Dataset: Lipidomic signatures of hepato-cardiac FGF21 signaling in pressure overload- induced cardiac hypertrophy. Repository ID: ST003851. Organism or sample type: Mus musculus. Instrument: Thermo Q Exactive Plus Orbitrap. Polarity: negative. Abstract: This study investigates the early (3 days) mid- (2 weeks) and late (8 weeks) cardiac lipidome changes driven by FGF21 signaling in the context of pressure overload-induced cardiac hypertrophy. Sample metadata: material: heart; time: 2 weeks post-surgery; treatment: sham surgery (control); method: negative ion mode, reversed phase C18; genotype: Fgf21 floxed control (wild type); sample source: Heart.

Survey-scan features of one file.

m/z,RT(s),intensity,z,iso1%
725.0449,490,7.4e4,-,-
918.4204,490,6.7e4,-,-
573.0203,490,6.6e4,-,-
377.0250,490,6.4e4,-,-
923.4640,492,1.9e5,-,-
734.5142,493,9.8e4,1,64
862.5613,493,9.1e4,-,-
161.9124,493,7.6e4,-,-
841.5209,493,8.6e4,-,-
266.9899,493,6.4e4,-,-
293.1763,494,1.2e5,-,-
242.1760,494,6.5e4,-,-
1070.3883,495,9.4e4,1,60
417.0175,495,6.9e4,-,-
198.8636,496,2.4e5,-,-
911.4298,496,1.2e5,1,65
212.9972,496,9.1e4,-,-
289.0117,496,7.7e4,-,-
866.5930,496,2.8e5,1,52
230.9881,496,8.4e4,-,-
511.0402,496,7.3e4,-,-
307.0022,498,7.1e4,-,-
395.0154,499,6.8e4,-,-
339.0086,500,1.1e5,-,-
767.5329,500,1.0e5,-,-
423.0082,500,8.9e4,-,-
515.0152,500,8.0e4,-,-
315.0079,500,7.1e4,-,-
257.0051,500,7.0e4,-,-
897.4597,500,2.5e5,-,-
202.8564,500,1.3e5,-,-
295.0015,500,7.0e4,-,-
814.5888,501,2.4e5,-,-
913.4543,501,2.3e5,-,-
788.5725,501,2.0e5,-,-
262.9952,501,1.0e5,-,-
187.1060,501,8.2e4,-,-
391.0024,501,8.2e4,-,-
896.4630,501,7.8e4,-,-
243.9530,501,6.9e4,-,-
864.4503,501,1.1e5,-,-
186.9978,501,1.0e5,-,-
368.9998,501,8.8e4,-,-
455.0145,501,8.5e4,-,-
849.4584,501,8.4e4,-,-
308.9982,501,7.8e4,-,-
220.9837,501,7.8e4,-,-
738.5095,501,6.8e4,-,-
826.5623,502,1.6e5,-,-
319.0026,502,8.4e4,-,-
365.0050,502,6.4e4,-,-
335.0143,503,6.7e4,-,-
212.9102,503,3.2e5,-,-
848.4554,503,1.5e5,-,-
898.4619,503,1.2e5,1,39
914.4557,503,1.2e5,-,-
752.5249,503,1.0e5,-,-
245.0041,503,1.0e5,-,-
256.9064,503,7.6e4,-,-
259.0010,504,1.6e5,-,-
762.5663,504,1.2e5,-,-
865.4527,504,8.1e4,-,-
230.9882,505,7.6e4,-,-
499.0212,505,7.2e4,-,-
215.8453,505,2.3e5,-,-
199.8502,505,1.4e5,-,-
301.9559,505,1.3e5,-,-
287.9040,505,1.2e5,-,-
314.8611,505,9.8e4,-,-
162.9976,505,8.3e4,-,-
259.9011,506,1.7e5,-,-
479.0339,506,7.3e4,-,-
332.8274,507,1.1e5,-,-
342.8558,508,3.8e5,-,-
341.8580,508,1.9e5,-,-
762.5381,508,1.6e5,-,-
529.0309,508,9.5e4,-,-
298.8658,508,7.5e4,-,-
204.9886,508,6.7e4,-,-
343.8535,508,7.8e4,-,-
359.8463,508,7.5e4,-,-
421.0123,508,7.1e4,-,-
238.9946,508,6.9e4,-,-
336.9935,508,6.9e4,-,-
193.0861,508,6.9e4,-,-
212.9973,510,9.0e4,-,-
593.0438,510,6.6e4,-,-
672.4983,511,2.7e5,1,54
200.1185,511,1.1e5,-,-
353.0047,511,7.8e4,-,-
303.0075,511,6.9e4,-,-
358.9959,511,6.4e4,-,-
220.8868,512,1.8e5,-,-
176.9970,512,7.3e4,-,-
340.8601,512,7.0e4,-,-
433.0487,512,6.6e4,-,-
842.5922,513,1.2e5,-,-
487.0207,513,8.4e4,-,-
497.0247,513,8.0e4,-,-
369.0361,513,7.7e4,-,-
353.0246,513,7.2e4,-,-
547.0583,513,7.0e4,-,-
1447.0362,513,6.9e4,-,-
509.0244,513,6.4e4,-,-
1028.5247,514,2.2e5,1,44
445.0122,514,6.7e4,-,-
187.9772,514,1.1e5,-,-
547.0216,514,9.9e4,-,-
431.0329,514,7.1e4,-,-
381.0001,514,6.7e4,-,-
834.5569,515,2.5e5,-,-
1026.5235,515,2.2e5,-,-
776.5520,515,1.8e5,1,29
224.9954,515,7.5e4,-,-
171.9457,515,6.6e4,-,-
1454.1147,515,6.6e4,-,-
248.9991,515,6.5e4,-,-
864.6129,516,1.0e5,-,-
947.5827,516,8.7e4,-,-
417.0374,516,7.4e4,-,-
327.0077,516,6.8e4,-,-
874.5970,516,6.5e4,-,-
1027.5231,516,3.6e5,-,-
913.5807,516,2.0e5,-,-
152.9956,516,1.4e5,-,-
824.4452,516,1.3e5,-,-
994.5747,516,8.6e4,-,-
515.0519,516,8.2e4,-,-
307.0025,516,6.9e4,-,-
633.0372,516,6.6e4,-,-
397.0110,517,7.5e4,-,-
284.9971,517,7.1e4,-,-
1446.0327,517,7.3e4,-,-
992.5694,518,3.5e5,-,-
870.4466,518,3.3e5,-,-
220.8867,518,1.6e5,-,-
583.0396,518,1.0e5,-,-
565.0490,518,6.6e4,-,-
337.0300,519,1.1e5,-,-
715.5773,519,1.1e5,-,-
715.5661,519,1.5e5,-,-
1453.1120,519,1.3e5,-,-
469.0294,519,1.1e5,-,-
597.0192,519,8.0e4,-,-
527.0344,519,7.8e4,-,-
215.0130,519,6.6e4,-,-
868.5647,520,2.6e5,1,58
557.0256,520,7.6e4,-,-
188.8866,520,7.2e4,-,-
495.0285,520,6.7e4,-,-
993.5739,521,1.9e5,-,-
932.5434,521,1.8e5,1,45
877.7417,521,1.1e5,-,-
161.8928,521,9.5e4,-,-
377.0250,521,8.8e4,-,-
873.4474,521,8.6e4,-,-
203.9402,521,6.4e4,-,-
895.5821,521,1.4e5,-,-
206.9416,521,9.1e4,-,-
255.0260,521,8.6e4,-,-
501.0364,521,8.5e4,-,-
475.0221,521,8.0e4,-,-
657.0388,521,7.5e4,-,-
181.0859,521,7.2e4,-,-
449.0239,522,9.6e4,-,-
543.0467,522,8.6e4,-,-
816.5559,523,1.0e5,-,-
515.0152,523,8.7e4,-,-
946.5806,524,1.7e5,-,-
224.9962,524,9.3e4,-,-
515.0519,524,8.0e4,-,-
820.5577,524,7.6e4,-,-
267.0064,524,1.0e5,-,-
202.9388,524,9.0e4,-,-
1456.0736,524,7.7e4,-,-
862.5983,524,6.5e4,-,-
1029.5253,525,1.1e5,-,-
303.0075,525,1.0e5,-,-
451.0391,525,9.9e4,-,-
559.0211,525,8.8e4,-,-
435.0274,525,8.3e4,-,-
411.0098,525,8.2e4,-,-
201.9399,526,9.1e4,-,-
728.5247,526,9.0e4,-,-
802.5406,526,8.7e4,-,-
819.5569,526,1.1e5,-,-
561.0372,526,9.7e4,-,-
499.0210,526,8.3e4,-,-
321.0181,526,8.1e4,-,-
307.0021,526,7.2e4,-,-
224.9976,526,6.5e4,-,-
850.4604,527,9.8e4,-,-
198.9409,527,8.2e4,-,-
718.5218,527,8.1e4,-,-
511.0400,527,7.9e4,-,-
433.0485,527,7.2e4,-,-
350.9891,527,6.5e4,-,-
204.9395,528,1.3e5,-,-
589.0316,528,7.9e4,-,-
509.0243,528,7.9e4,-,-
445.0120,528,7.8e4,-,-
222.8839,528,7.7e4,-,-
345.0181,528,7.6e4,-,-
264.9908,528,7.5e4,-,-
597.0556,528,6.9e4,-,-
363.0290,528,6.6e4,-,-
559.0411,528,6.5e4,-,-
543.0278,528,6.5e4,-,-
718.5407,528,2.9e5,1,45
317.0068,528,6.5e4,-,-
160.8914,529,1.1e5,-,-
180.9883,529,9.5e4,-,-
353.0247,529,9.2e4,-,-
665.0259,529,6.8e4,-,-
647.0530,529,6.6e4,-,-
421.0121,529,6.6e4,-,-
199.0015,529,6.5e4,-,-
449.0432,529,6.4e4,-,-
896.4601,530,1.8e5,-,-
1482.0914,530,1.6e5,1,81
387.0272,530,1.1e5,-,-
657.0566,530,7.6e4,-,-
557.0252,530,7.0e4,-,-
491.0340,530,6.7e4,-,-
927.4909,530,2.4e5,-,-
836.5813,530,1.5e5,-,-
415.0216,530,1.2e5,-,-
194.9877,530,1.2e5,-,-
893.5409,530,1.0e5,-,-
284.9972,530,7.5e4,-,-
547.0582,530,7.3e4,-,-
725.0445,530,7.1e4,-,-
156.8935,531,1.0e5,-,-
718.5233,531,1.0e5,-,-
483.0456,531,8.7e4,-,-
365.0248,531,8.3e4,-,-
481.0130,531,7.5e4,-,-
215.0130,531,6.9e4,-,-
308.9982,532,8.7e4,-,-
1484.0971,532,7.1e4,-,-
220.9837,532,6.8e4,-,-
928.4922,532,1.5e5,1,35
630.5148,532,7.4e4,-,-
307.0023,532,7.0e4,-,-
266.9899,532,6.5e4,-,-
926.4930,533,1.5e5,-,-
837.5859,533,9.9e4,-,-
551.0335,533,9.8e4,-,-
363.0094,533,8.1e4,-,-
257.0051,533,7.9e4,-,-
435.0079,533,7.2e4,-,-
183.0064,533,7.2e4,-,-
814.5980,533,2.3e5,-,-
892.5390,533,1.5e5,-,-
273.0169,533,1.3e5,-,-
768.5326,533,1.0e5,1,50
230.9866,533,8.1e4,-,-
245.0039,533,7.3e4,-,-
563.0334,533,6.7e4,-,-
221.0037,533,6.5e4,-,-
437.0234,534,1.1e5,-,-
617.0250,534,6.6e4,-,-
192.9279,535,1.8e5,-,-
187.9772,535,1.3e5,-,-
212.9972,535,1.0e5,-,-
812.5822,535,1.7e5,-,-
850.5977,535,9.7e4,-,-
846.5482,535,8.9e4,-,-
162.9975,535,8.4e4,-,-
289.0117,535,8.2e4,-,-
815.6015,536,1.3e5,-,-
265.0106,536,1.0e5,-,-
605.0440,536,8.3e4,-,-
248.9991,536,7.3e4,-,-
174.9976,536,6.7e4,-,-
341.0043,536,1.3e5,-,-
455.0146,536,9.9e4,-,-
633.0372,536,7.7e4,-,-
395.0155,536,7.0e4,-,-
373.0110,537,1.3e5,-,-
245.0042,537,1.2e5,-,-
200.9972,537,1.1e5,-,-
369.0361,537,1.1e5,-,-
813.5854,537,1.1e5,-,-
202.9929,537,9.5e4,-,-
297.1628,537,8.5e4,-,-
164.9957,537,8.0e4,-,-
335.0142,537,7.6e4,-,-
249.0155,537,6.8e4,-,-
399.0269,537,6.4e4,-,-
788.5903,538,2.5e5,1,55
342.8555,538,2.1e5,-,-
341.8578,538,1.8e5,-,-
241.0102,538,1.7e5,-,-
230.9882,538,9.0e4,-,-
224.9978,538,7.8e4,-,-
204.9886,538,7.5e4,-,-
340.8600,539,1.2e5,-,-
353.0046,539,7.4e4,-,-
271.0012,539,7.2e4,-,-
222.8838,539,7.2e4,-,-
315.0279,539,6.9e4,-,-
451.0027,539,6.5e4,-,-
234.9996,539,9.2e4,-,-
158.8918,539,7.9e4,-,-
358.9958,539,7.5e4,-,-
597.0186,539,6.6e4,-,-
186.9978,540,1.0e5,-,-
185.0021,540,6.5e4,-,-
200.1184,541,1.0e5,-,-
385.0115,541,7.9e4,-,-
923.4744,541,1.1e5,1,56
332.9985,541,8.2e4,-,-
483.0089,541,7.5e4,-,-
227.0130,541,7.1e4,-,-
233.0038,542,1.4e5,-,-
206.9719,542,9.7e4,-,-
481.0303,542,7.3e4,-,-
762.5091,542,6.9e4,-,-
601.0307,542,8.1e4,-,-
331.0029,542,8.0e4,-,-
505.0119,542,7.9e4,-,-
527.0153,542,7.1e4,-,-
283.0013,543,1.1e5,-,-
403.0026,543,6.7e4,-,-
443.0160,543,6.5e4,-,-
339.0087,544,9.8e4,-,-
343.8534,544,6.7e4,-,-
525.0558,544,6.6e4,-,-
701.5230,544,1.2e5,-,-
955.5090,544,1.1e5,-,-
619.0215,544,7.0e4,-,-
661.0314,544,6.8e4,-,-
847.4423,545,2.6e5,-,-
427.0213,545,7.2e4,-,-
182.9864,545,7.0e4,-,-
591.0279,545,6.7e4,-,-
1458.0913,546,1.8e5,1,84
531.0271,546,7.4e4,-,-
245.0039,546,7.1e4,-,-
798.4403,546,1.8e5,1,58
850.5614,546,1.6e5,1,74
821.5668,546,1.0e5,1,68
846.4446,546,9.8e4,-,-
206.9878,546,9.1e4,-,-
413.0059,546,8.0e4,-,-
758.5346,546,6.6e4,-,-
808.5880,547,2.3e5,-,-
162.8922,547,1.7e5,-,-
355.0203,547,1.6e5,-,-
159.8926,547,1.3e5,-,-
194.9233,547,9.5e4,-,-
187.1060,547,6.5e4,-,-
952.5078,548,3.0e5,-,-
918.5546,548,3.0e5,1,49
863.5663,548,1.3e5,-,-
419.0330,548,1.0e5,-,-
298.9963,548,7.3e4,-,-
824.5820,548,6.6e4,-,-
173.9250,548,1.5e5,-,-
447.0277,548,1.2e5,-,-
246.9998,548,1.1e5,-,-
176.9970,548,1.0e5,-,-
368.9998,548,9.0e4,-,-
356.9995,548,8.5e4,-,-
301.0118,548,8.1e4,-,-
401.0425,548,7.7e4,-,-
796.5457,548,7.5e4,-,-
503.0156,548,6.9e4,-,-
217.0087,548,6.6e4,-,-
834.5671,549,1.8e5,1,49
872.5647,549,1.8e5,-,-
209.0036,549,1.3e5,-,-
371.0152,549,1.0e5,-,-
565.0487,549,8.4e4,-,-
687.5454,549,8.1e4,-,-
276.9917,549,7.4e4,-,-
507.0285,549,7.0e4,-,-
499.0037,549,6.5e4,-,-
226.9943,550,1.2e5,-,-
842.5924,550,1.1e5,1,49
600.5214,550,1.0e5,-,-
205.0085,550,9.7e4,-,-
403.0217,550,7.9e4,-,-
180.9907,550,7.5e4,-,-
274.9959,550,7.3e4,-,-
409.0309,550,7.2e4,-,-
1236.0253,550,6.8e4,1,83
866.5926,550,6.8e4,-,-
377.0250,550,6.8e4,-,-
795.5524,551,1.0e5,-,-
745.5365,551,9.7e4,-,-
379.0206,551,7.0e4,-,-
255.0061,551,6.6e4,-,-
818.5711,551,3.3e5,1,49
193.9257,551,3.2e5,-,-
445.0120,551,7.1e4,-,-
536.5057,552,1.4e5,-,-
305.0232,552,1.1e5,-,-
682.5044,552,8.5e4,-,-
